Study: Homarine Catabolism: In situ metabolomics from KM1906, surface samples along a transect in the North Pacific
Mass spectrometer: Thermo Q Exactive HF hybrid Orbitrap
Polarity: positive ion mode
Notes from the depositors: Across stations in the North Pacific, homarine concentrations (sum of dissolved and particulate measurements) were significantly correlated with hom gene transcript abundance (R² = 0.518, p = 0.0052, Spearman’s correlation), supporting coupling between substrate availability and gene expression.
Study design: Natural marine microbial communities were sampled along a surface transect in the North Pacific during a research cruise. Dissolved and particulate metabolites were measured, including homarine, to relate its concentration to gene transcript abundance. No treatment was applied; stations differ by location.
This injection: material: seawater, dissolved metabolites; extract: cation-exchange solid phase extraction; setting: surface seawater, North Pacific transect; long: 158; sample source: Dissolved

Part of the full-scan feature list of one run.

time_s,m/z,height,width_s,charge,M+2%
947,344.892,2.6e4,147,-,-
947,143.011,1.5e4,24,-,-
948,469.939,5.8e4,181,-,-
948,185.154,1.9e4,14,-,-
948,356.280,1.7e4,47,-,-
948,416.862,1.5e4,27,-,-
949,578.868,3.1e4,56,-,-
949,384.403,1.9e4,148,-,-
949,314.147,1.6e4,96,-,-
950,582.839,2.4e4,37,1,-
950,227.284,1.7e4,54,-,-
950,135.067,1.6e4,7,-,-
950,129.957,1.5e4,11,-,-
950,604.821,1.5e4,22,-,-
951,596.879,2.5e4,87,-,-
951,600.850,2.3e4,72,-,-
951,121.101,1.9e4,52,-,-
951,506.854,1.7e4,51,-,-
951,127.112,1.7e4,64,-,-
951,378.863,1.6e4,7,-,-
951,202.180,1.5e4,16,-,-
952,392.960,3.3e4,97,-,-
952,435.951,2.7e4,85,-,-
952,357.973,1.9e4,151,-,-
952,109.076,1.8e4,45,-,-
952,521.876,1.7e4,54,-,-
952,517.905,1.6e4,15,-,-
953,179.011,1.5e4,9,-,-
953,124.041,1.5e4,25,-,-
955,75.094,1.8e4,23,-,-
956,101.080,1.7e4,63,-,-
957,162.907,2.9e4,103,-,-
957,295.973,1.8e4,57,-,-
963,244.933,4.0e4,125,-,-
963,398.913,3.0e4,39,-,-
963,473.898,3.0e4,23,-,-
963,320.969,1.5e4,20,-,-
964,133.097,3.9e4,35,-,-
964,230.175,2.0e4,23,-,-
964,227.280,1.6e4,15,-,-
966,495.935,1.8e4,89,-,-
967,266.915,1.9e4,65,-,-
967,462.147,1.7e4,63,-,-
967,130.061,1.6e4,54,-,-
970,124.041,1.8e4,23,-,-
972,116.071,4.9e4,104,-,-
972,228.105,1.6e4,16,-,-
972,556.842,1.5e4,17,-,-
972,333.056,1.5e4,10,-,-
972,111.040,1.4e4,8,-,-
973,502.881,2.2e4,36,-,-
973,211.097,2.0e4,88,-,-
973,227.201,1.7e4,14,-,-
973,480.860,1.6e4,8,-,-
973,513.946,1.5e4,25,-,-
973,105.043,3.9e4,102,-,-
974,440.906,2.5e4,115,-,-
976,250.051,2.6e4,187,-,-
977,77.039,3.8e4,55,-,-
977,522.873,3.2e4,95,-,-
977,141.139,1.8e4,70,-,-
977,678.827,1.5e4,82,-,-
978,106.972,2.3e4,24,-,-
978,178.123,1.6e4,97,-,-
978,468.942,1.6e4,90,-,-
979,143.011,1.6e4,60,-,-
979,93.070,1.5e4,71,-,-
979,462.147,1.5e4,21,-,-
980,303.903,1.6e4,14,-,-
981,402.885,4.0e4,111,-,-
985,184.889,3.3e4,47,-,-
985,360.181,1.5e4,30,-,-
986,104.107,1.5e4,38,-,-
987,106.087,5.8e4,227,-,-
987,318.939,4.6e4,161,-,-
987,136.112,1.7e4,48,-,-
988,240.884,2.1e4,21,-,-
988,227.281,1.9e4,34,-,-
989,484.871,1.6e4,26,-,-
989,604.821,1.5e4,36,-,-
991,100.051,1.5e4,34,-,-
992,174.113,1.9e4,36,-,-
992,86.097,1.7e4,64,-,-
992,135.067,1.5e4,46,-,-
993,141.114,3.5e4,87,-,-
993,456.883,2.7e4,136,-,-
993,334.090,1.5e4,26,-,-
994,581.843,1.9e4,17,-,-
994,82.053,1.8e4,59,-,-
994,108.045,1.6e4,13,-,-
996,418.896,1.5e4,42,-,-
998,321.914,3.6e4,74,-,-
998,93.070,1.8e4,30,-,-
998,101.035,1.7e4,17,-,-
999,206.140,1.5e4,22,-,-
1001,125.071,9.0e4,320,-,-
1001,384.403,1.6e4,24,-,-
1001,195.122,1.6e4,95,-,-
1002,77.039,4.5e4,23,-,-
1002,230.175,1.6e4,53,-,-
1003,500.891,3.4e4,93,-,-
1003,416.374,1.6e4,44,-,-
1003,138.092,1.5e4,28,-,-
1003,441.904,1.5e4,10,-,-
1003,395.920,4.9e4,183,-,-
1003,674.857,1.5e4,13,-,-
1004,478.866,5.6e4,183,-,-
1005,156.077,1.5e4,33,-,-
1007,153.128,1.5e4,29,-,-
1008,422.870,5.7e4,182,-,-
1008,475.894,3.2e4,179,-,-
1011,241.004,1.6e4,29,-,-
1011,228.105,1.5e4,10,-,-
1012,157.086,1.5e4,16,-,-
1014,115.051,1.9e4,71,-,-
1014,656.846,1.8e4,12,-,-
1014,135.067,1.6e4,5,-,-
1014,173.081,1.5e4,69,-,-
1014,172.097,1.5e4,15,-,-
1015,457.880,2.9e4,183,-,-
1015,620.781,1.9e4,8,-,-
1015,189.114,1.7e4,63,-,-
1016,323.910,2.2e4,46,-,-
1016,124.040,1.8e4,55,-,-
1016,169.086,1.7e4,4,-,-
1016,506.853,1.7e4,50,-,-
1016,186.953,1.6e4,32,-,-
1017,477.869,1.5e4,51,-,-
1018,382.877,6.1e4,179,-,-
1018,212.165,1.9e4,78,-,-
1018,513.947,1.5e4,14,-,-
1020,416.862,1.7e4,56,-,-
1020,124.042,1.5e4,6,-,-
1021,107.061,5.1e4,10,-,-
1021,137.082,2.6e4,223,-,-
1021,135.067,2.5e4,20,-,-
1021,136.062,2.5e4,36,-,-
1021,287.179,2.2e4,12,-,-
1021,338.870,1.9e4,33,-,-
1021,227.280,1.8e4,8,-,-
1021,214.905,1.8e4,6,-,-
1021,125.108,1.5e4,13,-,-
1021,354.052,1.5e4,23,-,-
1022,80.050,8.3e4,126,-,-
1022,97.040,7.7e4,16,-,-
1022,85.051,7.5e4,8,-,-
1022,120.056,7.3e4,8,-,-
1022,399.891,6.8e4,183,-,-
1022,111.056,4.9e4,26,-,-
1022,123.056,4.8e4,11,-,-
1022,69.045,4.8e4,9,-,-
1022,127.073,4.2e4,11,-,-
1022,277.098,3.4e4,35,-,-
1022,97.051,3.3e4,10,-,-
1022,86.097,3.0e4,12,-,-
1022,70.041,2.8e4,19,-,-
1022,252.046,2.1e4,27,-,-
1022,333.056,2.1e4,38,-,-
1022,126.077,1.8e4,8,-,-
1022,150.128,1.8e4,19,-,-
1022,134.097,1.7e4,12,-,-
1022,108.045,1.7e4,10,-,-
1022,274.122,1.7e4,8,-,-
1023,144.081,2.9e4,9,-,-
1023,73.040,2.7e4,19,-,-
1023,334.090,2.4e4,32,-,-
1023,130.061,2.0e4,112,-,-
1023,136.076,1.9e4,48,-,-
1023,121.101,1.6e4,33,-,-
1023,266.915,1.6e4,49,-,-
1023,150.091,1.5e4,41,-,-
1024,96.045,7.7e4,20,-,-
1024,404.859,2.0e4,32,-,-
1024,460.855,1.8e4,32,-,-
1024,182.027,1.7e4,153,-,-
1024,197.154,1.5e4,14,-,-
1024,184.920,1.5e4,6,-,-
1025,120.973,2.6e4,71,-,-
1026,81.071,1.5e4,12,-,-
1026,100.051,1.5e4,45,-,-
1027,96.056,5.8e4,10,-,-
1027,476.891,2.0e4,15,-,-
1027,99.075,1.6e4,15,-,-
1028,99.067,2.3e4,26,-,-
1028,393.958,2.0e4,20,-,-
1028,369.135,2.0e4,19,-,-
1028,255.116,1.7e4,21,-,-
1028,211.062,1.6e4,11,-,-
1029,60.058,3.2e4,17,-,-
1029,261.144,2.4e4,31,-,-
1029,108.056,1.5e4,15,-,-
1030,280.900,2.4e4,45,-,-
1030,314.147,2.0e4,9,-,-
1030,186.912,1.8e4,40,-,-
1030,210.197,1.6e4,37,-,-
1030,169.086,1.5e4,30,-,-
1031,127.087,2.2e4,34,-,-
1031,211.097,2.0e4,35,-,-
1031,122.060,1.9e4,123,-,-
1032,96.958,7.3e4,79,-,-
1032,351.938,1.9e4,43,-,-
1032,182.165,1.8e4,9,-,-
1032,73.077,1.8e4,87,-,-
1032,374.904,1.6e4,63,-,-
1033,401.887,5.9e4,181,-,-
1033,504.862,2.3e4,139,-,-
1033,378.863,2.0e4,57,-,-
1033,421.873,1.5e4,39,-,-
1034,452.881,3.3e4,42,-,-
1034,93.045,1.6e4,102,-,-
1036,227.278,2.0e4,26,-,-
1036,129.091,1.7e4,85,-,-
1036,115.087,1.6e4,11,-,-
1036,128.082,1.5e4,42,-,-
1037,220.925,4.6e4,90,-,-
1037,202.933,1.9e4,28,-,-
1037,213.279,1.8e4,36,-,-
1037,214.905,1.6e4,8,-,-
1038,482.837,2.4e4,36,-,-
1038,316.189,1.5e4,40,-,-
1039,60.058,2.3e4,25,-,-
1040,124.041,1.8e4,31,-,-
1040,120.081,1.6e4,7,-,-
1041,186.944,3.2e4,53,-,-
1041,274.894,1.9e4,72,-,-
1041,230.175,1.9e4,23,-,-
1042,234.918,8.1e4,61,-,-
1042,296.918,1.9e4,48,-,-
1042,423.869,1.8e4,37,-,-
1042,462.147,1.7e4,54,-,-
1042,166.050,1.7e4,16,-,-
1042,477.869,1.6e4,20,-,-
1043,218.936,7.1e4,103,-,-
1043,356.881,3.5e4,97,-,-
1043,479.863,3.0e4,55,-,-
1043,375.938,2.9e4,46,-,-
1043,101.035,1.7e4,32,-,-
1043,84.045,1.6e4,23,-,-
1044,304.900,3.9e4,179,-,-
1044,357.973,1.7e4,12,-,-
1044,140.959,4.8e4,112,-,-
1044,240.919,4.4e4,77,-,-
1044,200.968,1.9e4,24,-,-
1044,178.123,1.9e4,29,-,-
1044,166.065,1.6e4,70,-,-
1045,129.957,1.8e4,87,-,-
1046,168.946,8.8e4,81,-,-
1046,274.910,2.3e4,40,-,-
1046,107.967,2.1e4,51,-,-
1046,364.867,1.7e4,25,-,-
1047,122.007,3.3e4,125,-,-
1047,379.902,1.5e4,40,-,-
1048,136.950,4.7e4,77,-,-
1048,268.893,3.7e4,51,-,-
1048,444.895,1.8e4,19,-,-
1048,217.950,1.6e4,42,-,-
1048,180.102,1.6e4,16,-,-
1048,356.280,1.5e4,16,-,-
1048,208.127,1.4e4,30,-,-
1049,230.916,2.0e4,37,-,-
1050,72.045,1.6e4,86,-,-
1050,130.065,1.5e4,50,-,-
1050,249.185,1.5e4,37,-,-
1050,604.822,1.5e4,20,-,-
1051,300.885,4.9e4,54,-,-
1052,242.907,1.9e4,68,-,-
1052,73.077,1.7e4,6,-,-
1053,207.018,2.0e4,43,-,-
1053,208.935,1.9e4,55,-,-
1053,232.114,1.5e4,8,-,-
1053,214.905,1.5e4,14,-,-
1054,78.956,4.0e4,64,-,-
1054,438.843,1.5e4,16,-,-
1055,95.019,2.2e4,138,-,-
1055,294.973,1.7e4,38,-,-
1056,142.948,6.1e4,77,-,-
1056,164.930,4.1e4,81,-,-
1056,186.953,2.4e4,42,-,-
1057,212.936,2.0e4,21,-,-
1057,476.891,1.8e4,11,-,-
1057,61.049,1.7e4,5,-,-
1057,212.165,1.5e4,34,-,-
1057,229.199,1.5e4,19,-,-
1058,203.956,6.7e4,185,-,-
1058,315.921,2.2e4,45,-,-
1058,279.903,2.0e4,88,-,-
1058,214.984,1.8e4,47,-,-
1058,206.140,1.7e4,55,-,-
1059,193.002,1.8e4,51,-,-
1059,470.938,1.7e4,32,-,-
1062,662.769,2.8e4,6,-,-
1063,562.810,2.8e4,8,-,-
1063,368.827,2.0e4,6,-,-
1064,480.818,2.5e4,31,-,-
1064,151.097,1.8e4,51,-,-
1064,166.050,1.5e4,25,-,-
1065,369.861,2.5e4,25,-,-
1065,141.139,1.7e4,37,-,-
1065,344.808,1.6e4,10,-,-
1066,384.829,3.4e4,11,-,-
1066,365.952,1.5e4,7,-,-
1067,278.862,5.4e4,18,-,-
1067,77.039,5.0e4,32,-,-
1067,624.729,2.7e4,18,-,-
1067,423.915,2.3e4,21,-,-
1067,337.890,2.0e4,20,-,-
1067,227.281,2.0e4,14,-,-
1067,109.065,1.9e4,215,-,-
1067,340.268,1.7e4,64,-,-
1067,125.108,1.5e4,36,-,-
1068,341.862,4.6e4,21,-,-
1068,264.893,4.6e4,15,-,-
1068,85.077,4.5e4,6,-,-
1068,103.087,4.3e4,5,-,-
1068,640.787,2.6e4,27,-,-
1068,590.715,2.6e4,17,-,-
1068,258.930,2.5e4,14,-,-
1068,344.929,2.4e4,18,-,-
1068,359.872,2.2e4,19,-,-
1068,240.142,2.2e4,29,-,-
1068,241.004,1.8e4,44,-,-
1068,84.058,1.7e4,47,-,-
1068,157.086,1.5e4,10,-,-
1069,568.734,7.2e4,16,-,-
1069,547.846,3.9e4,11,-,-
1069,303.904,2.1e4,37,-,-
1069,129.091,1.8e4,48,-,-
1069,158.118,1.8e4,31,-,-
1069,215.164,1.6e4,72,-,-
1070,502.787,8.9e4,11,-,-
1070,382.889,6.3e4,21,-,-
1070,798.722,6.2e4,10,-,-
1070,793.767,6.1e4,8,-,-
1070,597.792,6.0e4,10,-,-
1070,319.880,4.7e4,17,-,-
1070,788.811,4.5e4,8,-,-
1070,602.746,4.4e4,14,1,-
1070,569.828,3.7e4,15,-,-
1070,581.761,3.0e4,9,-,-
1070,521.819,2.8e4,10,-,-
1070,562.720,2.7e4,15,-,-
1070,531.885,2.4e4,8,-,-
1070,557.762,2.0e4,11,-,-
1070,495.849,2.0e4,21,-,-
1070,314.147,1.6e4,16,-,-
1071,754.758,6.6e4,9,-,-
1071,781.696,6.5e4,10,-,-
1071,285.964,6.3e4,18,-,-
1071,771.785,5.1e4,8,-,-
1071,542.890,4.7e4,12,-,-
1071,592.836,4.0e4,11,-,-
1071,516.864,4.0e4,11,1,-
1071,535.780,3.7e4,10,-,-
1071,759.713,3.2e4,8,-,-
1071,576.806,2.7e4,13,-,-
1071,540.741,2.3e4,16,-,-
1071,352.937,2.2e4,16,-,-
1071,202.144,2.2e4,32,-,-
1071,579.781,2.2e4,12,-,-
1071,255.116,1.9e4,17,-,-
1071,400.900,1.9e4,23,-,-
1071,320.929,1.8e4,8,-,-
1071,212.212,1.6e4,12,-,-
1072,298.959,3.9e4,9,-,-
1072,363.844,3.4e4,21,-,-
1072,808.633,2.2e4,12,-,-
1072,302.991,2.1e4,14,-,-
1072,179.064,1.8e4,266,-,-
1072,325.886,1.7e4,22,-,-
1072,93.045,1.5e4,19,-,-
1072,803.677,4.2e4,11,-,-
1072,490.894,2.4e4,17,-,-
1072,830.614,2.0e4,9,-,-
1072,60.058,1.9e4,12,-,-
1072,625.726,1.6e4,14,-,-
1073,258.938,3.4e4,13,-,-
1073,786.651,3.0e4,10,-,-
1073,183.102,2.9e4,20,-,-
1073,462.147,2.1e4,22,-,-
1073,127.112,1.9e4,34,-,-
1073,111.117,1.8e4,104,-,-
1073,439.884,1.8e4,14,-,-
1073,124.040,1.8e4,32,-,-
1073,564.872,1.8e4,10,-,-
1073,522.817,1.6e4,23,-,-
1073,61.049,1.5e4,17,-,-
1074,357.892,3.6e4,21,-,-
1074,574.826,3.1e4,11,-,-
1074,381.854,2.2e4,21,-,-
1074,366.911,2.2e4,21,-,-
1074,136.062,1.8e4,153,-,-
1074,180.102,1.6e4,10,-,-
1074,195.138,1.5e4,22,-,-
1075,286.874,2.0e4,19,-,-
1075,227.280,2.0e4,36,-,-
1075,141.139,1.7e4,198,-,-
1075,280.163,1.5e4,17,-,-
1076,300.844,6.0e4,21,-,-
1077,322.826,3.3e4,24,-,-
1077,544.799,2.1e4,21,-,-
